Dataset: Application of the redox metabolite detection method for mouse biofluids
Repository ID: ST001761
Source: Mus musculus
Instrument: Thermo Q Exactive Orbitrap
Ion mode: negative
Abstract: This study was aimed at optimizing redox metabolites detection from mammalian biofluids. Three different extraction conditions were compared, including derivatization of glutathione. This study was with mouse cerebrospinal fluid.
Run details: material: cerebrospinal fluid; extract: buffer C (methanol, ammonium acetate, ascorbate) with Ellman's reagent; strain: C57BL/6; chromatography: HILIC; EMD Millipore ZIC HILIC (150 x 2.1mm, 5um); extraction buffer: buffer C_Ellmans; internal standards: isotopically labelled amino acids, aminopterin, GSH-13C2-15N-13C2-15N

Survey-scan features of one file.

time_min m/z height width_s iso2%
8.53 170.011 5.7e4 41 -
8.55 607.946 2.3e5 15 -
8.56 112.989 2.3e5 17 -
8.56 347.030 1.1e5 12 -
8.56 405.033 7.9e4 31 -
8.58 380.053 1.4e5 6 -
8.58 254.019 1.3e5 14 -
8.58 145.011 9.8e4 6 -
8.58 129.016 8.4e4 8 -
8.58 213.004 6.1e4 33 -
8.61 135.032 9.1e5 5 -
8.61 394.943 7.8e5 5 -
8.61 197.998 7.5e5 5 -
8.61 792.950 4.1e5 6 -
8.61 197.981 2.1e5 8 -
8.61 105.020 2.1e5 22 -
8.61 197.978 1.5e5 14 -
8.61 153.993 1.5e5 5 -
8.61 198.006 1.3e5 8 -
8.61 154.016 1.1e5 24 -
8.61 182.966 7.4e4 41 -
8.61 191.011 7.2e4 6 -
8.61 158.128 7.2e4 39 -
8.61 306.966 6.2e4 3 -
8.63 332.063 1.1e5 3 -
8.63 381.983 9.7e5 12 -
8.63 198.991 7.2e5 28 -
8.63 215.035 4.0e5 17 -
8.63 143.000 3.3e5 12 -
8.63 130.016 2.6e5 12 -
8.63 607.942 2.0e5 11 -
8.63 166.044 1.9e5 6 -
8.63 303.467 1.5e5 9 -
8.63 337.043 1.5e5 11 -
8.63 347.028 1.4e5 12 -
8.63 380.049 1.4e5 9 -
8.63 255.993 1.4e5 5 -
8.63 563.952 1.4e5 8 11
8.63 297.884 1.3e5 18 -
8.63 123.010 1.2e5 15 -
8.63 212.004 9.4e4 29 -
8.63 226.013 8.2e4 8 -
8.63 405.031 7.0e4 11 -
8.63 122.026 6.5e4 41 -
8.63 297.154 5.8e4 18 -
8.65 290.992 6.3e4 15 -
8.66 91.022 8.4e5 6 -
8.66 173.010 8.3e5 25 -
8.66 135.031 7.7e5 9 -
8.66 99.009 7.0e5 9 -
8.66 308.100 4.8e5 11 -
8.66 254.017 1.3e5 11 -
8.66 217.032 1.3e5 17 -
8.66 143.036 1.2e5 22 -
8.66 239.061 5.7e4 18 -
8.68 157.124 5.8e5 9 -
8.68 401.060 1.5e5 11 -
8.68 128.998 5.5e4 39 -
8.71 87.009 1.0e6 9 -
8.71 89.025 9.7e5 6 -
8.71 135.972 8.7e5 9 -
8.71 111.009 8.4e5 9 -
8.71 101.025 7.5e5 9 -
8.71 383.049 5.5e5 12 -
8.71 85.030 4.4e5 9 -
8.71 113.025 3.8e5 11 -
8.71 128.036 2.9e5 11 -
8.71 76.970 2.8e5 9 -
8.71 195.052 2.2e5 14 -
8.71 184.993 1.9e5 15 -
8.71 295.886 1.5e5 18 -
8.71 118.052 1.5e5 11 -
8.71 367.107 1.3e5 9 -
8.71 352.095 1.0e5 6 -
8.71 293.177 1.0e5 19 -
8.71 283.031 9.0e4 11 -
8.71 397.082 8.9e4 11 -
8.71 123.062 7.5e4 15 -
8.71 187.023 7.1e4 11 -
8.71 269.015 6.1e4 11 -
8.73 379.071 4.3e5 12 -
8.73 281.250 4.2e5 85 -
8.73 353.092 3.5e5 9 -
8.73 357.070 9.4e4 11 -
8.73 426.940 8.9e5 4 -
8.73 219.072 5.8e5 14 -
8.73 199.984 4.5e5 58 -
8.73 365.055 2.2e5 12 -
8.73 206.032 2.1e5 30 -
8.73 229.988 2.0e5 4 -
8.73 416.950 1.9e5 4 -
8.73 128.000 1.8e5 39 -
8.73 276.989 1.4e5 4 -
8.73 321.987 1.4e5 11 -
8.73 332.065 1.3e5 3 -
8.73 382.967 1.2e5 15 -
8.73 350.978 1.2e5 6 -
8.73 586.996 1.2e5 6 -
8.73 166.055 1.2e5 16 -
8.73 378.075 1.1e5 14 -
8.73 275.015 1.0e5 4 -
8.73 362.996 9.7e4 4 -
8.73 461.133 9.6e4 11 -
8.73 261.151 8.9e4 18 -
8.73 793.945 8.0e4 5 -
8.73 321.048 8.0e4 12 -
8.73 294.995 6.6e4 8 -
8.73 131.000 6.5e4 33 -
8.73 151.995 6.5e4 60 -
8.73 277.997 5.7e4 4 -
8.73 364.072 5.5e4 6 -
8.73 339.998 5.5e4 11 -
8.75 339.076 7.5e4 8 -
8.75 364.059 5.8e4 12 -
8.76 385.983 1.2e5 14 -
8.76 249.151 7.9e4 9 -
8.76 191.031 6.6e4 6 -
8.76 133.088 6.3e4 47 -
8.76 213.188 5.4e4 36 -
8.78 101.025 8.9e5 6 -
8.78 197.995 2.4e5 7 -
8.78 191.028 2.2e5 6 -
8.78 147.036 1.3e5 6 -
8.78 198.987 1.1e5 21 -
8.78 144.031 6.1e4 15 -
8.80 341.074 2.1e5 7 -
8.81 87.009 1.2e6 7 -
8.81 179.057 2.8e5 25 -
8.81 227.203 2.4e5 22 -
8.81 458.905 1.3e5 19 -
8.81 157.089 9.3e4 114 -
8.81 74.991 8.8e4 42 -
8.81 143.072 7.9e4 39 -
8.81 305.053 7.2e4 15 -
8.81 118.042 6.9e4 41 -
8.81 460.904 6.2e4 19 -
8.83 615.185 7.6e4 9 -
8.83 135.972 1.1e6 13 -
8.83 89.025 9.1e5 9 -
8.83 364.992 8.4e5 3 9
8.83 138.986 7.8e5 4 -
8.83 260.993 6.0e5 3 10
8.83 119.036 5.5e5 15 -
8.83 229.987 5.2e5 3 -
8.83 349.060 4.8e5 8 -
8.83 155.001 4.5e5 9 -
8.83 362.994 3.7e5 4 -
8.83 71.014 3.7e5 18 -
8.83 276.988 3.6e5 3 -
8.83 350.976 3.4e5 3 -
8.83 275.014 3.1e5 4 -
8.83 163.074 2.7e5 13 -
8.83 218.032 2.7e5 37 -
8.83 321.986 2.7e5 3 -
8.83 363.076 2.6e5 16 -
8.83 416.948 2.5e5 3 -
8.83 332.063 2.3e5 4 -
8.83 154.063 2.0e5 15 -
8.83 365.976 1.7e5 3 -
8.83 335.018 1.6e5 3 -
8.83 148.995 1.3e5 4 -
8.83 586.995 1.2e5 3 -
8.83 379.008 1.2e5 4 -
8.83 422.997 1.2e5 4 -
8.83 348.063 1.2e5 6 -
8.83 409.045 1.1e5 3 -
8.83 390.050 1.1e5 10 -
8.83 292.965 1.1e5 4 -
8.83 237.125 1.0e5 16 -
8.83 592.982 1.0e5 7 -
8.83 408.061 8.7e4 14 -
8.83 319.049 7.2e4 3 -
8.83 539.026 7.2e4 4 -
8.83 343.968 6.6e4 4 -
8.83 302.053 6.1e4 3 -
8.83 166.023 5.9e4 6 -
8.83 371.024 5.5e4 6 -
8.86 76.970 2.9e5 18 -
8.86 389.035 1.9e5 6 -
8.86 327.034 1.3e5 7 -
8.86 194.991 7.0e4 6 -
8.86 587.050 6.8e4 6 -
8.86 560.021 5.4e4 12 -
8.88 101.025 8.9e5 7 -
8.88 260.993 8.6e5 4 -
8.88 113.025 8.4e5 7 -
8.88 350.977 6.1e5 4 -
8.88 110.991 5.5e5 9 -
8.88 321.986 5.1e5 4 -
8.88 276.988 4.4e5 3 -
8.88 138.020 3.8e5 9 -
8.88 279.000 3.1e5 12 -
8.88 277.997 3.0e5 6 -
8.88 112.988 2.9e5 10 -
8.88 275.980 2.7e5 6 -
8.88 303.975 2.3e5 6 -
8.88 427.942 2.3e5 4 -
8.88 273.977 1.9e5 6 -
8.88 410.961 1.8e5 4 -
8.88 398.957 1.6e5 7 -
8.88 261.981 1.6e5 6 -
8.88 365.994 1.5e5 4 -
8.88 572.997 1.3e5 4 -
8.88 381.971 1.3e5 4 -
8.88 374.055 7.3e4 12 -
8.88 95.014 7.1e4 15 -
8.88 387.070 5.8e4 7 -
8.88 459.911 5.7e4 4 -
8.91 121.030 4.8e5 21 -
8.91 220.180 3.5e5 21 -
8.91 353.995 1.4e5 15 -
8.91 233.156 1.3e5 21 -
8.91 235.171 1.1e5 4 -
8.91 116.983 9.8e4 9 -
8.91 288.918 8.5e4 7 -
8.91 269.250 7.9e4 21 -
8.91 389.006 6.6e4 10 -
8.91 227.072 6.4e4 4 -
8.91 407.046 6.0e4 10 -
8.91 339.961 5.9e4 12 -
8.91 328.038 5.9e4 4 -
8.91 371.068 5.9e4 12 -
8.91 382.065 5.9e4 19 -
8.91 334.078 5.7e4 16 -
8.91 267.234 5.7e4 4 -
8.91 341.053 5.7e4 4 -
8.91 366.070 5.6e4 4 -
8.93 372.034 3.9e5 10 -
8.93 165.021 6.6e5 22 -
8.93 190.037 5.9e5 36 -
8.93 501.221 3.7e5 17 -
8.93 357.030 1.7e5 6 -
8.93 473.189 1.5e5 7 -
8.93 469.216 1.5e5 4 -
8.93 570.051 1.4e5 9 -
8.93 279.234 1.1e5 21 -
8.93 223.030 9.6e4 27 -
8.93 395.056 9.4e4 4 -
8.93 249.026 8.6e4 10 -
8.93 436.027 7.9e4 16 -
8.93 442.188 7.4e4 4 -
8.93 308.101 7.2e4 4 -
8.95 265.150 2.9e5 10 -
8.96 175.047 1.1e6 9 -
8.96 175.003 8.5e5 7 -
8.96 117.020 4.9e5 18 -
8.96 365.039 4.1e5 18 -
8.96 110.025 2.3e5 13 -
8.96 286.922 2.1e5 6 -
8.96 95.981 2.1e5 75 -
8.96 241.219 1.7e5 6 -
8.96 557.064 1.6e5 6 -
8.96 349.044 1.4e5 13 -
8.96 330.982 1.2e5 4 -
8.96 362.055 1.1e5 4 -
8.96 394.020 1.1e5 4 -
8.96 362.081 1.0e5 4 -
8.96 282.253 1.0e5 24 -
8.96 415.013 9.1e4 4 -
8.98 71.014 1.1e6 9 -
8.98 175.051 9.5e5 9 -
8.98 255.234 8.1e5 85 -
8.98 175.056 7.8e5 7 -
8.98 174.979 6.7e5 6 -
8.98 189.005 5.5e5 18 -
8.98 572.007 3.0e5 6 -
8.98 86.001 2.5e5 6 -
8.98 392.056 2.2e5 9 -
8.98 72.994 1.9e5 12 -
8.98 276.990 1.8e5 6 -
8.98 394.056 1.6e5 6 -
8.98 572.061 1.4e5 33 -
8.98 392.067 1.3e5 10 -
8.98 428.938 1.2e5 4 -
8.98 321.989 1.1e5 3 -
9.01 199.172 3.9e5 82 -
9.01 130.023 3.5e5 15 -
9.01 391.036 2.7e5 12 -
9.01 566.045 1.8e5 4 -
9.03 487.205 3.3e5 9 -
9.03 543.065 1.9e5 4 -
9.03 233.157 1.8e5 4 -
9.03 419.012 1.6e5 4 -
9.03 394.021 1.2e5 4 -
9.06 112.989 7.3e5 25 -
9.06 175.065 6.3e5 6 -
9.06 234.994 3.8e5 10 -
9.06 437.024 3.3e5 12 -
9.06 227.204 2.9e5 7 -
9.06 350.052 2.9e5 6 -
9.06 374.056 2.3e5 6 -
9.06 276.990 2.2e5 4 -
9.06 533.063 1.7e5 4 -
9.06 389.037 1.5e5 4 -
9.06 573.062 1.1e5 4 -
9.08 253.004 1.1e6 19 -
9.08 393.052 8.6e5 13 -
9.08 393.017 8.4e5 12 -
9.08 260.995 6.4e5 4 -
9.08 229.989 6.3e5 4 -
9.08 117.009 4.9e5 15 -
9.08 83.014 4.8e5 28 -
9.08 441.184 3.5e5 4 -
9.08 325.187 3.2e5 9 -
9.08 428.936 2.8e5 4 -
9.08 535.078 2.6e5 22 -
9.08 364.994 2.6e5 4 -
9.08 350.979 2.6e5 4 -
9.08 253.219 2.5e5 4 -
9.08 311.171 2.3e5 15 -
9.08 515.236 2.0e5 15 -
9.08 381.028 1.9e5 4 -
9.08 386.116 1.6e5 4 -
9.11 85.030 8.5e5 24 -
9.11 549.062 5.0e5 24 42
9.11 124.008 4.4e5 19 -
9.11 359.023 2.9e5 4 -
9.11 369.060 2.6e5 4 -
9.11 534.963 2.4e5 4 -
9.11 359.069 2.0e5 6 -
9.13 143.109 9.0e5 51 -
9.13 73.030 4.2e5 28 -
9.13 220.179 2.6e5 4 -
9.13 241.219 2.3e5 10 -
9.13 563.989 2.3e5 4 -
9.13 322.023 2.1e5 4 -
9.13 300.041 1.7e5 12 -
9.16 389.016 4.5e5 18 -
9.16 574.038 2.7e5 15 -
9.16 375.017 2.7e5 7 -
9.16 283.266 2.3e5 7 -
9.16 297.049 1.7e5 4 -
9.16 587.032 1.7e5 4 -
9.18 99.009 1.2e6 30 -
9.18 135.031 1.1e6 34 -
9.18 91.023 1.0e6 37 -
9.18 565.041 5.6e5 22 -
9.18 131.036 4.4e5 27 -
9.18 86.001 4.3e5 16 -
9.18 307.991 3.7e5 4 -
9.18 373.030 3.7e5 6 -
9.18 80.966 3.0e5 6 -
9.18 177.092 3.0e5 52 -
9.18 227.203 2.6e5 6 -
9.18 276.989 2.0e5 4 -
9.18 339.203 2.0e5 4 -
9.20 351.081 6.2e4 7 -
9.20 375.005 9.8e5 17 -
9.20 229.978 8.6e5 19 -
9.20 157.015 4.6e5 19 -
9.20 350.051 2.7e5 4 -
9.20 407.014 2.2e5 15 -
9.20 349.043 1.7e5 4 -
9.20 573.057 1.5e5 4 -
9.22 426.939 5.3e5 4 -
9.23 138.020 1.2e6 25 -
9.23 571.058 6.2e5 33 -
9.23 397.000 5.1e5 22 -
9.23 121.030 4.3e5 52 -
9.23 105.020 3.5e5 59 -
9.23 364.992 2.3e5 4 -
9.23 235.171 1.9e5 4 -
9.23 308.982 1.6e5 9 -
9.25 361.050 5.9e5 27 -
9.25 573.034 8.9e5 19 -
9.25 253.218 2.8e5 3 -
9.25 427.942 2.0e5 4 -
9.25 391.034 1.8e5 14 -
9.25 374.031 1.7e5 4 -
9.25 264.161 1.7e5 4 -
9.25 428.935 1.2e5 6 -
9.25 371.068 1.2e5 4 -
9.25 418.982 1.2e5 4 -
9.25 374.054 1.1e5 6 -
9.28 175.047 8.7e5 10 -
9.28 117.020 5.4e5 39 -
9.28 197.008 4.9e5 45 -
9.28 182.010 4.8e5 24 -
9.28 128.036 4.8e5 57 -
9.28 88.004 3.1e5 57 -
9.28 95.981 1.9e5 53 -
9.28 282.253 1.5e5 4 -
9.28 228.206 1.3e5 6 -
9.28 353.010 1.2e5 4 -
9.30 259.986 1.4e5 5 -
9.30 122.992 2.0e5 6 -
9.30 72.993 1.6e5 13 -
9.30 233.156 1.5e5 4 -
9.30 258.986 9.2e4 4 -
9.30 473.187 9.1e4 4 -
9.30 229.987 8.7e4 4 -
9.33 309.020 4.2e5 19 -
9.33 381.026 1.7e5 3 -
9.33 322.023 1.1e5 4 -
9.33 250.145 8.5e4 4 -
9.35 127.052 3.0e5 13 -
9.35 151.040 1.9e5 41 -
9.35 369.058 1.5e5 19 -
9.35 235.172 1.2e5 5 -
9.35 398.004 7.7e4 20 -
